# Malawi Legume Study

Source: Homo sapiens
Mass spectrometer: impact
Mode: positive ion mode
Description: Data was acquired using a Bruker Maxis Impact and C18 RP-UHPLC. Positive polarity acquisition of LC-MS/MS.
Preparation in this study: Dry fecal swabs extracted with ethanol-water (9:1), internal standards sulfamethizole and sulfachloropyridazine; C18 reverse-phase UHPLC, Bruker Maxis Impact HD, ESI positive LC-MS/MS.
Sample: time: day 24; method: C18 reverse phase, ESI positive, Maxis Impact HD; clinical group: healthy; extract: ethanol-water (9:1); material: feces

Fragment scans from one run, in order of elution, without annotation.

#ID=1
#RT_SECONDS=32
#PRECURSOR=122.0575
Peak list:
113.966|3.0
122.057|100.0

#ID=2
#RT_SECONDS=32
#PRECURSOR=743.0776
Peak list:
391.910|7.8
418.007|9.0
469.900|11.5
589.327|9.2
621.257|10.6
644.014|100.0
644.100|8.4
645.009|23.3
649.724|9.5
659.014|8.1

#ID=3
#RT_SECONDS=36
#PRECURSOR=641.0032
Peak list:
138.066|17.1
212.922|19.9
319.889|17.1
344.784|18.2
367.376|16.6
378.708|16.6
469.729|15.5
543.124|15.5
602.017|34.3
640.998|100.0

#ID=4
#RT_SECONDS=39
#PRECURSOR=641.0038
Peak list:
85.031|29.7
107.033|36.0
250.991|24.3
518.711|36.0
581.998|27.9
585.064|24.3
585.436|26.1
602.006|58.5
603.022|26.1
640.999|100.0

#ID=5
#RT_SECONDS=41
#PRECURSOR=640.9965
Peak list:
189.008|40.0
221.982|40.0
273.213|45.7
317.010|41.4
518.025|44.3
526.996|42.8
541.004|41.4
562.006|45.7
602.016|100.0
640.991|65.7

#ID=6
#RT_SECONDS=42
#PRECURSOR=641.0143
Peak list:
350.963|32.2
429.212|53.3
436.992|31.1
519.940|32.2
542.011|74.5
602.023|46.7
637.966|58.9
638.331|40.0
639.324|56.7
641.005|100.0

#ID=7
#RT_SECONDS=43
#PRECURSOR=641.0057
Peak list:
204.024|33.7
227.972|30.7
287.094|29.7
306.983|30.7
362.447|33.7
396.229|25.7
517.988|34.6
597.970|26.7
602.036|33.7
641.006|100.0

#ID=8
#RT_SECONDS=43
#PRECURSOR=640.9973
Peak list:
204.086|18.9
331.222|14.1
493.032|14.6
545.515|13.6
602.033|33.0
603.032|30.6
617.544|16.5
617.956|14.6
623.270|17.0
641.005|100.0

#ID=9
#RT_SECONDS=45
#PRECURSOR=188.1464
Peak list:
86.096|55.9
121.975|7.8
128.106|83.7
129.112|13.5
131.122|10.3
145.135|100.0
146.134|8.7
163.943|13.4
169.137|8.2
188.150|22.1

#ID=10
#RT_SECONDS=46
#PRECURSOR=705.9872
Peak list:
273.140|14.2
344.804|12.6
357.948|11.3
369.909|11.6
382.048|10.9
433.509|11.3
602.010|34.4
622.021|15.2
644.005|100.0
705.984|26.1

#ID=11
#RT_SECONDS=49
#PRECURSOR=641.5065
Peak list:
127.037|17.6
316.937|18.3
344.072|22.5
373.966|17.6
386.876|21.8
504.051|29.6
540.006|27.5
602.021|100.0
617.970|28.9
622.045|24.6

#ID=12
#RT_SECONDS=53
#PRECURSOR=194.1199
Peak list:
104.053|5.6
112.024|6.1
127.068|7.3
135.043|26.6
141.969|7.6
147.043|5.8
149.060|6.1
170.972|13.2
188.972|7.0
194.117|100.0

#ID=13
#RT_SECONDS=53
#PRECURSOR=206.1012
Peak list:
84.049|5.2
118.066|24.4
133.089|5.4
143.071|7.0
145.087|8.3
146.060|40.7
158.961|5.6
182.988|5.4
188.070|100.0
189.074|17.6

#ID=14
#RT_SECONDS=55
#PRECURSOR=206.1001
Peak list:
117.056|4.2
118.065|13.6
132.082|7.1
144.080|14.8
146.061|32.5
159.091|10.8
170.060|8.0
188.044|6.7
188.071|100.0
189.076|10.4

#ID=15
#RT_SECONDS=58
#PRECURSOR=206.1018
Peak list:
118.067|10.5
142.065|9.9
143.068|5.7
144.080|16.8
145.083|5.6
146.060|48.5
159.093|5.3
188.071|100.0
189.074|14.9
206.104|5.3

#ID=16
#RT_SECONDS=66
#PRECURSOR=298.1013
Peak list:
122.068|8.5
127.012|7.3
136.062|100.0
137.065|11.4
193.948|11.1
207.124|19.7
208.125|12.3
266.965|9.4
289.064|7.6
296.204|50.4

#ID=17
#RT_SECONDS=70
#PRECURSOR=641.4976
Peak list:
176.935|24.2
189.978|23.3
218.776|34.2
243.978|23.3
252.946|30.0
516.364|31.7
525.244|26.7
538.730|21.7
602.021|100.0
603.042|27.5

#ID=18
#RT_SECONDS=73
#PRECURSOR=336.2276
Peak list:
143.085|28.7
185.999|25.9
197.015|30.6
233.985|35.2
238.972|25.0
242.158|27.8
267.943|25.9
272.158|34.3
313.154|25.9
336.231|100.0

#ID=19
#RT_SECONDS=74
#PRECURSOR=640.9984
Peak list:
121.977|23.0
270.870|20.7
333.651|20.7
355.045|20.7
413.061|22.2
489.861|25.2
511.451|27.4
536.632|23.7
602.040|42.2
640.999|100.0

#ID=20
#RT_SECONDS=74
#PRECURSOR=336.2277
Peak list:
176.138|66.7
201.010|55.6
204.119|84.4
220.137|86.7
242.912|57.8
251.952|75.6
266.967|66.7
315.028|100.0
331.226|71.1
334.140|55.6

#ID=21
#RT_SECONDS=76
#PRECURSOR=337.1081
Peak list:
117.109|4.0
149.059|3.1
173.007|3.8
188.920|3.7
213.121|3.3
221.130|3.8
229.034|3.6
300.029|3.4
335.223|3.1
337.106|100.0

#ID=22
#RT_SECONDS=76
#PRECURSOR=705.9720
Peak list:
80.949|8.9
235.041|9.2
542.302|10.2
582.027|11.7
602.037|14.3
642.022|11.1
644.009|100.0
645.006|11.7
646.349|9.5
685.965|19.0

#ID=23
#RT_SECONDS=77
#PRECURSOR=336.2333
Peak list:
143.993|13.2
176.004|14.9
209.993|14.5
269.138|12.3
295.195|12.8
305.050|13.2
314.146|13.6
319.204|19.6
329.164|13.2
336.228|100.0

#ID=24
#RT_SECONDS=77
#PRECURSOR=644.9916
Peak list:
331.014|30.7
425.016|25.7
438.004|36.6
475.288|25.7
517.061|26.7
537.552|31.7
561.531|34.7
583.023|37.6
607.436|29.7
641.500|100.0

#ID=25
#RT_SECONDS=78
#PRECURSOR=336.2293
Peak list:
100.074|94.4
131.975|48.1
174.105|62.9
206.118|100.0
220.136|68.5
287.921|57.4
308.246|62.9
312.929|53.7
318.138|57.4
320.210|50.0

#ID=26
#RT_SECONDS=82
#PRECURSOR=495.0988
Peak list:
166.092|6.1
183.032|14.4
194.075|5.9
202.979|6.1
227.024|16.3
245.031|14.2
361.063|100.0
362.062|20.1
363.054|7.7
393.008|6.7

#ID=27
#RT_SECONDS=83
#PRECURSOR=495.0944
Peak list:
165.020|6.8
191.013|6.6
209.013|8.3
227.023|10.3
245.005|8.5
245.033|24.2
343.048|19.2
361.007|6.6
361.060|100.0
362.067|9.8

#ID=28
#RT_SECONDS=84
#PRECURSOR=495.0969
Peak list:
183.036|20.4
191.001|11.3
201.043|20.4
219.053|11.6
227.026|37.3
245.034|46.7
270.035|14.1
361.059|100.0
362.069|23.8
447.240|11.9

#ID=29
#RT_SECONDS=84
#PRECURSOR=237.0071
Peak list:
84.958|43.0
85.105|34.0
132.026|30.0
133.027|35.0
147.009|32.0
165.030|73.0
193.056|26.0
197.011|27.0
201.047|40.0
227.026|100.0

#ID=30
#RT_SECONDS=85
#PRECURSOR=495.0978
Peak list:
201.044|18.6
227.022|20.2
245.035|34.6
246.041|9.9
276.033|9.2
304.009|6.8
343.054|9.4
361.009|7.4
361.061|100.0
362.064|9.7

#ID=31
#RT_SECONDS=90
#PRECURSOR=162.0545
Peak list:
84.955|5.0
106.061|4.5
116.049|4.7
132.955|6.6
134.060|5.4
144.047|11.6
145.046|3.7
150.020|4.8
151.007|4.8
162.057|100.0

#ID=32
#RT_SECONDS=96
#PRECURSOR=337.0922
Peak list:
107.047|8.9
149.012|4.7
171.144|5.7
175.112|5.3
188.178|8.2
206.094|4.5
206.117|100.0
207.119|10.9
219.075|5.2
319.196|9.3

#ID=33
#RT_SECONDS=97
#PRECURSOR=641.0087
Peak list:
191.960|20.9
274.113|20.2
351.010|19.4
453.083|19.4
481.963|22.4
509.530|23.1
537.852|20.9
582.013|22.4
602.025|71.6
641.002|100.0

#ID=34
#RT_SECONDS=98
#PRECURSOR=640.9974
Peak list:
431.075|14.6
473.976|17.0
483.113|15.5
488.038|15.5
551.460|13.6
571.945|14.6
602.011|34.0
602.045|21.9
619.972|15.5
641.005|100.0

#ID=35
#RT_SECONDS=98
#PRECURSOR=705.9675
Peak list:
82.945|7.8
415.922|8.8
475.466|6.8
555.957|8.8
602.042|11.4
618.509|6.8
622.028|7.3
643.904|10.7
644.013|100.0
644.993|23.6

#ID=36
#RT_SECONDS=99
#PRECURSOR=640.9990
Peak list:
244.163|41.3
265.109|44.4
280.903|39.7
314.998|49.2
368.965|49.2
494.415|44.4
503.128|41.3
552.569|42.8
602.031|65.1
641.008|100.0

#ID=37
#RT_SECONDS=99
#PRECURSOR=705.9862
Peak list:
337.937|9.4
415.723|9.1
548.820|10.8
594.984|9.4
602.017|22.6
643.864|11.1
644.012|100.0
645.017|35.0
649.193|9.4
705.983|46.1

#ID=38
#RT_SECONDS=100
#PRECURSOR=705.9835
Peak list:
248.997|6.2
306.068|6.4
398.020|14.7
424.789|7.4
591.802|6.9
621.996|8.5
644.010|100.0
645.024|15.4
703.218|6.9
705.980|39.6

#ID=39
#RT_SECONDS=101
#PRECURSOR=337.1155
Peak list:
95.084|46.0
143.000|76.2
206.123|100.0
253.960|50.8
273.048|55.5
282.207|42.9
284.215|55.5
332.227|49.2
332.927|47.6
335.169|49.2

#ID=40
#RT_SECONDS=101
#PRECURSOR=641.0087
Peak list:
283.946|24.1
309.901|25.5
326.840|24.8
538.778|22.6
582.009|30.7
602.021|62.8
602.061|28.5
603.026|23.4
622.045|23.4
641.002|100.0

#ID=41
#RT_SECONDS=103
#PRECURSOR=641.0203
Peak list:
79.019|41.5
329.094|49.2
455.985|100.0
457.091|47.7
460.002|36.9
467.572|46.2
497.472|40.0
544.063|43.1
572.968|52.3
622.001|47.7

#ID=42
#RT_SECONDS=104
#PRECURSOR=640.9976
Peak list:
442.085|18.8
466.373|16.5
471.293|14.7
519.993|16.5
562.016|15.1
602.016|23.4
603.020|28.0
622.030|16.1
637.966|22.0
641.000|100.0

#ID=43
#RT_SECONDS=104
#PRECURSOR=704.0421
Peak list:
227.036|6.5
368.063|7.4
428.049|6.7
457.177|9.3
470.376|8.6
548.880|8.1
622.051|7.9
644.011|100.0
645.016|12.5
661.532|9.1

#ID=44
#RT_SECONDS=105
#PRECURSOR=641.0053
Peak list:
243.915|17.5
381.093|17.5
409.711|15.8
527.643|15.3
543.616|18.6
573.850|18.6
602.027|69.9
603.034|21.3
622.033|19.7
641.008|100.0

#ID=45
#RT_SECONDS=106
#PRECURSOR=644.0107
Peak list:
302.045|2.9
339.220|2.1
362.112|2.4
468.799|2.1
497.990|3.2
539.997|4.0
602.019|6.4
641.017|11.2
641.513|10.1
644.011|100.0

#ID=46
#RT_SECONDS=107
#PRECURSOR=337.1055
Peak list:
139.086|6.0
156.129|6.4
168.992|7.4
181.994|5.5
186.922|6.7
240.932|6.7
263.012|7.6
313.205|13.8
315.916|5.2
337.107|100.0

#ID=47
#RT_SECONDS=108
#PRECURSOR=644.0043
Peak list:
206.970|1.8
286.942|2.1
360.005|1.9
362.034|1.9
602.017|5.4
622.073|2.1
637.972|3.2
641.003|12.9
641.500|7.0
644.012|100.0

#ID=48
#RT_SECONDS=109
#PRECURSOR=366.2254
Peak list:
117.090|23.2
137.060|100.0
143.118|23.2
149.132|27.7
201.042|25.9
220.903|23.2
236.128|63.4
273.034|27.7
337.204|58.0
364.190|32.1

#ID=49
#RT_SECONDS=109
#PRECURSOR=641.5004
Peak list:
129.100|28.4
248.733|23.3
307.325|27.6
307.986|30.2
339.222|26.7
401.072|24.1
451.015|28.4
481.089|38.8
602.027|100.0
622.036|31.0

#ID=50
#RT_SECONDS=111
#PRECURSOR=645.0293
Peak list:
289.925|44.3
291.935|35.4
327.139|38.0
372.102|35.4
409.991|38.0
490.759|27.8
569.664|35.4
602.023|48.1
604.027|55.7
641.503|100.0

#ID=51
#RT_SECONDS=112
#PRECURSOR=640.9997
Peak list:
341.832|36.0
383.882|43.8
529.789|46.1
529.880|58.4
541.999|52.8
549.962|33.7
582.033|34.8
602.021|100.0
617.964|48.3
641.009|95.5

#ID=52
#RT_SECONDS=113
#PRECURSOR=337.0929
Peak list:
120.082|100.0
175.124|33.3
192.897|28.1
219.150|56.2
232.976|33.3
247.152|30.2
293.164|30.2
329.665|30.2
332.970|34.4
335.294|38.5

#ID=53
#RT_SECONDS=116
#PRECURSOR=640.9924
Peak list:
170.973|31.8
205.985|30.9
343.114|39.1
384.913|31.8
407.427|34.5
455.968|52.7
582.018|50.9
602.025|100.0
607.014|41.8
613.306|33.6

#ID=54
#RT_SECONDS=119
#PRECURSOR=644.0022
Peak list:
168.005|4.1
235.969|3.4
459.539|3.5
602.023|10.7
603.026|5.5
613.280|3.8
622.024|6.5
641.001|12.7
641.506|5.4
644.010|100.0

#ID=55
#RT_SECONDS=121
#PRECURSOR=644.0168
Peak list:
229.113|3.8
307.752|3.4
337.924|3.3
420.020|3.1
582.002|4.0
602.023|8.7
606.440|4.2
640.999|18.3
642.011|3.6
644.013|100.0

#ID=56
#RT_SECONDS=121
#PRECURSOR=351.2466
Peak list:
133.064|12.3
201.138|16.5
206.119|100.0
207.122|18.8
243.032|11.5
247.935|13.1
294.103|11.5
299.117|11.5
304.189|11.5
351.243|41.5

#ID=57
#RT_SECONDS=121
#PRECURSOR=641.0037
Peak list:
200.144|23.2
327.959|21.7
393.063|24.6
416.955|31.2
429.377|22.5
444.283|25.4
538.005|21.7
554.474|21.7
602.022|75.3
641.008|100.0

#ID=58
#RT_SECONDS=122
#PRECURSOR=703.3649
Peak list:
155.083|8.9
290.171|7.2
369.223|7.0
387.221|11.4
474.242|6.8
597.442|7.0
622.037|12.2
644.010|100.0
645.014|25.9
703.371|41.6

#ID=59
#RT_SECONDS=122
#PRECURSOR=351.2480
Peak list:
83.068|9.4
128.108|27.5
149.058|20.3
206.118|100.0
207.123|18.7
237.147|9.6
268.039|8.6
290.918|8.3
343.178|17.9
351.248|50.0

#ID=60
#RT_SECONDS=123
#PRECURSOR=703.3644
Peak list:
155.053|8.9
256.135|12.6
306.896|8.9
338.120|11.5
387.226|21.7
395.875|9.6
517.062|8.9
644.011|100.0
645.020|26.3
703.357|37.5

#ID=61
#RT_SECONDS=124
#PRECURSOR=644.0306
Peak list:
254.937|18.1
481.023|22.3
517.999|18.1
539.994|21.8
571.241|16.6
572.737|16.6
589.442|16.1
602.024|80.3
641.000|100.0
641.505|25.4

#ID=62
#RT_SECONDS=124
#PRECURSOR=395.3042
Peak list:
101.101|9.6
268.201|12.4
275.165|8.3
303.181|12.1
326.213|10.2
349.856|11.8
359.163|11.5
378.202|8.6
393.202|16.6
395.300|100.0

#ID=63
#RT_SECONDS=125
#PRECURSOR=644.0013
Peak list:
245.935|3.6
284.206|4.2
480.016|3.6
482.110|5.1
508.499|3.7
568.918|3.6
602.025|10.2
640.998|14.6
641.515|7.3
644.010|100.0

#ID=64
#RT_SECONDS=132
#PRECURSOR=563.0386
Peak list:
272.031|6.4
291.145|4.1
293.014|100.0
294.019|13.3
295.007|5.3
311.023|11.6
363.010|4.0
431.257|3.3
556.224|3.1

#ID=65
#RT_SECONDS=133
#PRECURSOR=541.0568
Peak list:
156.011|58.6
157.016|9.3
158.010|7.8
199.160|9.3
271.033|100.0
272.034|17.2
326.984|8.1
345.004|12.5
364.975|9.1
539.308|10.0

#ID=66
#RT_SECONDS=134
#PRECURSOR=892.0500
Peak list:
156.010|12.1
271.033|40.5
349.964|7.2
431.922|5.7
475.994|7.2
522.314|5.7
540.008|9.6
599.099|6.7
622.028|100.0
623.032|15.4

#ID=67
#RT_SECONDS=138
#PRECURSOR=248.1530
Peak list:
105.072|6.7
112.112|13.1
155.118|40.6
197.095|7.1
225.093|100.0
226.059|23.2
226.098|20.5
229.203|46.5
240.137|10.7
248.153|41.7

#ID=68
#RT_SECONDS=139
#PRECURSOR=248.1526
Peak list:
91.053|6.3
112.112|10.1
155.118|28.2
207.083|6.4
212.175|7.4
225.091|100.0
226.096|9.1
229.201|38.0
240.145|7.4
248.153|69.5

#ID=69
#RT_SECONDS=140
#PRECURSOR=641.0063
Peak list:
401.476|19.2
413.994|22.6
461.070|24.3
480.860|23.2
582.015|20.3
602.015|52.0
603.026|19.8
614.028|19.2
617.970|19.2
641.007|100.0

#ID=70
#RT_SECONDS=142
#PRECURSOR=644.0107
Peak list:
215.913|6.4
245.118|5.7
308.950|5.7
411.926|5.9
455.993|7.6
577.807|6.6
602.018|9.9
640.957|9.7
641.008|15.1
644.010|100.0

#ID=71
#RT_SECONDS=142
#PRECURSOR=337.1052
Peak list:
123.044|6.4
129.097|6.4
176.082|7.2
178.814|10.4
210.135|7.0
242.071|6.8
285.194|8.7
293.180|7.4
321.203|6.6
337.104|100.0

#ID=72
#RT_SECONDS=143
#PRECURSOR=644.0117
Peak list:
84.078|5.2
244.935|5.0
374.107|5.2
390.878|5.2
392.954|5.8
506.444|5.6
510.065|5.9
602.016|19.8
640.992|17.5
644.011|100.0

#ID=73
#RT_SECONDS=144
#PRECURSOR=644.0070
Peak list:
375.143|4.9
540.009|4.0
569.056|5.0
582.018|6.1
602.023|18.7
603.022|4.1
622.030|7.7
641.002|19.0
641.514|3.9
644.008|100.0

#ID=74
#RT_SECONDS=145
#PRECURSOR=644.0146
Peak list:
85.072|3.5
300.129|3.6
431.095|3.4
434.404|5.0
503.000|3.2
602.023|9.2
617.829|3.3
641.006|16.0
641.497|7.3
644.010|100.0

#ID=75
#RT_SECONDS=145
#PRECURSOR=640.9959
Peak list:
123.995|37.8
134.061|31.1
263.902|35.5
288.936|76.7
293.091|43.3
424.984|31.1
516.895|35.5
521.981|40.0
602.015|100.0
641.000|90.0

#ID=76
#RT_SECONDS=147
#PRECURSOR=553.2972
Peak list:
136.074|6.9
171.154|17.6
227.055|6.9
250.175|7.6
260.087|12.2
263.081|7.8
327.887|11.6
420.753|8.4
551.302|7.6
553.297|100.0

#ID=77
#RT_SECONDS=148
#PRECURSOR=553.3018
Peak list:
100.076|11.8
163.010|7.1
171.148|8.5
203.108|5.5
245.190|6.3
315.112|5.3
353.054|6.2
476.203|5.5
507.711|5.5
553.305|100.0

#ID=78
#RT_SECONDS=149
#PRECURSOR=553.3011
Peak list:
100.073|6.4
271.050|6.8
356.148|7.0
365.146|8.9
366.134|14.5
373.173|11.0
388.726|6.6
437.224|12.6
438.251|7.0
553.307|100.0

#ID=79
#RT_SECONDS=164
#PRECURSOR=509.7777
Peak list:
86.096|9.2
145.063|6.5
187.107|100.0
197.135|8.2
213.046|6.7
215.134|14.0
236.125|6.5
300.195|12.1
313.879|7.5
484.942|7.3

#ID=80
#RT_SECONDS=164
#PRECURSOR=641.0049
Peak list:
178.929|23.1
295.117|26.1
343.035|26.9
371.973|27.7
383.167|23.8
479.979|23.8
485.015|25.4
582.033|28.5
602.014|91.6
640.997|100.0

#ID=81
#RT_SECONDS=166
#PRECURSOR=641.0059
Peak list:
187.109|42.6
214.159|39.0
243.154|46.1
325.188|75.2
402.066|30.5
456.290|99.3
565.231|27.7
602.018|83.0
622.026|39.7
641.008|100.0

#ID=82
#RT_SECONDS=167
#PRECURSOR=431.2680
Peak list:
86.100|34.6
124.075|12.7
176.062|21.6
195.111|26.7
229.152|33.9
307.192|87.0
308.193|15.8
314.927|13.7
387.172|12.7
431.267|100.0

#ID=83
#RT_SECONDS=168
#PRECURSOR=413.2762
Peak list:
102.050|8.4
157.132|10.3
215.066|6.7
228.936|7.4
229.157|100.0
230.154|11.2
341.215|6.9
369.141|8.1
398.221|6.9
411.284|7.4

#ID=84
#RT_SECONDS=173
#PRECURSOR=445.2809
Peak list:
86.098|15.9
120.081|10.0
166.093|13.3
177.105|9.0
248.174|8.6
311.201|10.6
321.205|17.5
322.209|14.1
443.328|11.8
445.280|100.0

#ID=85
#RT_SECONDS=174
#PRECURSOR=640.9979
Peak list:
213.124|33.0
320.191|30.4
397.908|28.7
430.987|28.7
442.946|29.6
602.028|49.6
603.021|62.6
635.877|34.8
638.000|31.3
641.000|100.0

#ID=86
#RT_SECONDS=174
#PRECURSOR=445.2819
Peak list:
130.075|4.4
180.102|6.2
195.111|6.1
227.110|4.5
276.205|9.0
320.199|5.6
321.207|14.0
338.111|4.2
384.226|4.1
445.282|100.0

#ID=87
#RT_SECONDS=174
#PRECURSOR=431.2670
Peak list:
170.057|16.4
177.138|12.6
178.087|12.4
222.141|12.6
248.153|15.2
273.125|15.5
307.191|54.6
308.187|26.7
337.198|18.1
431.265|100.0

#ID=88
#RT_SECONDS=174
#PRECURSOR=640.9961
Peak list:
108.103|21.4
200.123|26.6
283.130|24.7
371.139|28.6
374.053|32.5
557.160|25.3
560.048|21.4
581.177|28.6
602.022|22.7
640.998|100.0

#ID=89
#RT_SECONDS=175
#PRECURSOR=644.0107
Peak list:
289.086|9.5
317.057|8.1
326.191|7.8
372.260|9.0
483.227|7.6
542.901|11.8
582.010|10.4
602.016|12.3
622.025|8.5
644.008|100.0

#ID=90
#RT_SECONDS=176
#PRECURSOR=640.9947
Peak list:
215.134|62.9
311.091|54.8
340.652|50.0
353.117|51.6
385.296|56.4
397.280|48.4
474.762|48.4
565.716|51.6
587.229|54.8
602.019|100.0

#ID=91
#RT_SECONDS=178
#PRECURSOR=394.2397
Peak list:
120.078|33.7
157.096|28.8
229.155|88.2
251.117|20.3
266.166|25.8
315.211|19.9
328.688|46.7
329.190|23.9
350.723|35.0
394.243|100.0

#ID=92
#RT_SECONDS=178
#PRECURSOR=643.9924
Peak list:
173.133|22.2
320.189|21.6
359.120|22.8
410.057|22.2
430.228|23.4
476.010|23.4
602.018|36.3
622.032|34.5
641.005|100.0
642.299|21.1

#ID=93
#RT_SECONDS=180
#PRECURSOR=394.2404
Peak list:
120.077|11.5
157.097|17.9
226.120|13.7
226.154|13.2
229.154|100.0
230.158|11.5
271.119|51.4
328.689|45.9
350.716|14.3
394.243|24.9

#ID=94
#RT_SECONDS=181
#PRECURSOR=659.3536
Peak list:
226.154|43.3
229.156|76.5
230.157|30.2
246.109|20.1
333.137|12.8
376.224|12.8
595.819|12.5
602.024|17.4
641.002|19.8
659.354|100.0

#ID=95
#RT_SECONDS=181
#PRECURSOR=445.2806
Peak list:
180.102|32.0
194.104|19.4
207.112|23.7
221.133|31.7
276.206|18.2
277.214|18.8
321.204|68.6
322.212|21.9
422.502|14.8
445.281|100.0

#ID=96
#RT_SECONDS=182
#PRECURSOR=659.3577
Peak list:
147.075|12.7
157.060|20.4
175.069|26.0
185.094|9.7
226.156|20.4
228.098|31.7
229.156|31.7
333.138|12.1
602.021|11.7
659.357|100.0

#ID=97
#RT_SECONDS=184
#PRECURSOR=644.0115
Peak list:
147.058|3.9
342.026|3.4
379.875|3.4
411.213|5.3
602.023|15.5
614.043|3.6
640.999|29.0
641.495|6.0
642.337|3.8
644.013|100.0

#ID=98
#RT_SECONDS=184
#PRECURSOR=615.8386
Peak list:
212.915|36.2
226.160|64.7
229.152|72.5
243.940|43.6
245.936|100.0
287.953|39.9
289.945|59.6
455.986|33.9
540.015|41.3
615.841|57.8

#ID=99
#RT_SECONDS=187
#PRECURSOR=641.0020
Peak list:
201.122|36.2
228.972|29.3
308.011|34.5
322.166|30.2
439.987|32.8
602.020|74.1
603.024|33.6
603.842|34.5
638.940|29.3
641.007|100.0

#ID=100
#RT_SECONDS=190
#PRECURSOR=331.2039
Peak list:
85.028|32.6
149.063|63.0
152.064|32.6
211.130|37.0
217.843|34.8
289.075|44.6
301.820|34.8
321.210|38.0
325.191|32.6
329.185|100.0

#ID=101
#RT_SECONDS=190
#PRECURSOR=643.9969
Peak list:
238.957|47.8
321.169|50.7
456.011|52.2
492.890|46.4
530.320|46.4
602.018|60.9
602.977|71.0
640.993|100.0
641.575|47.8
642.275|46.4

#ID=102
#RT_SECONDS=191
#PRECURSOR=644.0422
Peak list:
180.991|23.9
268.925|24.8
336.948|48.7
472.905|26.5
542.857|32.7
602.030|100.0
603.022|46.9
622.147|26.5
638.999|29.2
640.989|62.8

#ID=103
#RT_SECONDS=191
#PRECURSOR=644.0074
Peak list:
358.386|4.8
584.987|5.3
602.016|9.8
621.493|6.0
623.825|5.7
641.006|20.2
641.250|4.7
641.315|6.3
641.532|9.2
644.009|100.0

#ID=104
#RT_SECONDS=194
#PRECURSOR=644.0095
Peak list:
178.101|5.2
374.420|4.8
505.191|6.6
602.026|12.3
603.060|5.2
640.772|5.0
641.004|13.0
641.478|5.0
642.466|4.7
644.010|100.0

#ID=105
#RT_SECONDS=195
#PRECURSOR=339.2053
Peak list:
160.050|7.8
237.139|9.2
238.116|7.5
297.029|11.7
305.144|13.6
320.695|7.8
321.087|8.5
337.104|100.0
337.164|10.0
339.202|75.9

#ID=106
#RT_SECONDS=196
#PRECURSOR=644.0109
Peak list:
304.127|9.7
393.965|8.6
470.039|7.3
518.010|10.1
538.276|7.5
622.039|9.0
626.307|7.7
641.013|8.4
642.012|12.0
644.012|100.0

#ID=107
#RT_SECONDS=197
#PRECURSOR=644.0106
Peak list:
365.406|2.7
399.121|2.8
582.017|3.8
590.381|2.7
602.020|5.0
622.030|3.3
641.000|11.4
641.493|3.2
642.316|3.6
644.010|100.0

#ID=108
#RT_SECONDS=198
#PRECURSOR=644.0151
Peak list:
156.146|17.6
341.308|15.6
462.174|18.9
503.575|16.0
506.867|16.4
564.012|23.4
626.265|16.0
640.999|100.0
641.508|22.6
642.351|16.4

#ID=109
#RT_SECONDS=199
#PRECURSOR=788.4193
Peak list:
201.131|18.8
229.156|24.8
314.106|14.1
314.132|43.6
315.136|36.6
376.229|18.1
413.205|29.5
622.034|14.8
696.478|16.4
788.415|100.0

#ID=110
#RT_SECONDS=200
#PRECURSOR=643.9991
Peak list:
360.158|26.9
370.947|28.8
421.653|28.8
432.005|26.9
440.699|32.7
564.230|30.8
602.021|79.8
603.049|34.6
641.000|100.0
641.567|41.4

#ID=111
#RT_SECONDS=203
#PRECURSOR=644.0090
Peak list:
217.104|3.8
497.199|3.4
542.011|3.4
602.003|12.7
626.300|4.4
640.809|3.9
640.999|24.7
641.510|7.5
642.268|3.8
644.013|100.0

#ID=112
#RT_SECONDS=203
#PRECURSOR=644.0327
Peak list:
221.129|18.3
337.099|17.7
466.192|20.4
468.987|23.7
527.148|18.3
542.674|17.7
602.020|51.6
616.482|24.7
641.014|100.0
641.504|27.4

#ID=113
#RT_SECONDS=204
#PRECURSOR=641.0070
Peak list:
213.042|94.1
309.943|64.7
312.052|76.5
354.190|62.7
382.752|70.6
453.349|80.4
473.972|62.7
574.835|100.0
597.712|64.7
638.611|66.7

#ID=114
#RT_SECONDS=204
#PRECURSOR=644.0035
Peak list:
219.204|5.9
303.143|5.5
348.806|5.9
518.011|5.7
538.018|7.7
582.019|7.9
602.032|6.1
623.027|5.7
640.996|15.4
644.013|100.0

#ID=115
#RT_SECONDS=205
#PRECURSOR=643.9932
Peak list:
135.009|53.2
136.080|56.5
301.156|80.6
302.953|51.6
378.313|51.6
433.018|61.3
519.011|59.7
582.019|51.6
602.037|54.8
641.011|100.0

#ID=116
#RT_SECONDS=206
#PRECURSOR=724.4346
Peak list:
86.093|33.3
175.068|34.0
229.154|89.5
230.155|37.9
316.152|100.0
426.270|30.7
429.236|45.1
509.809|35.3
622.036|33.3
724.441|63.4

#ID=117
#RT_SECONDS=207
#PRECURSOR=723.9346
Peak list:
175.070|32.9
229.154|87.7
316.153|46.9
318.674|18.0
425.775|18.4
429.240|35.5
510.326|23.2
622.032|56.2
622.387|20.2
723.930|100.0

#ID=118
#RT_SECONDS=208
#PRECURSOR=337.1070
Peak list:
156.085|10.2
204.090|9.7
238.885|9.9
240.182|13.4
247.061|9.9
275.148|10.2
291.192|12.5
307.687|11.6
319.190|10.2
337.106|100.0
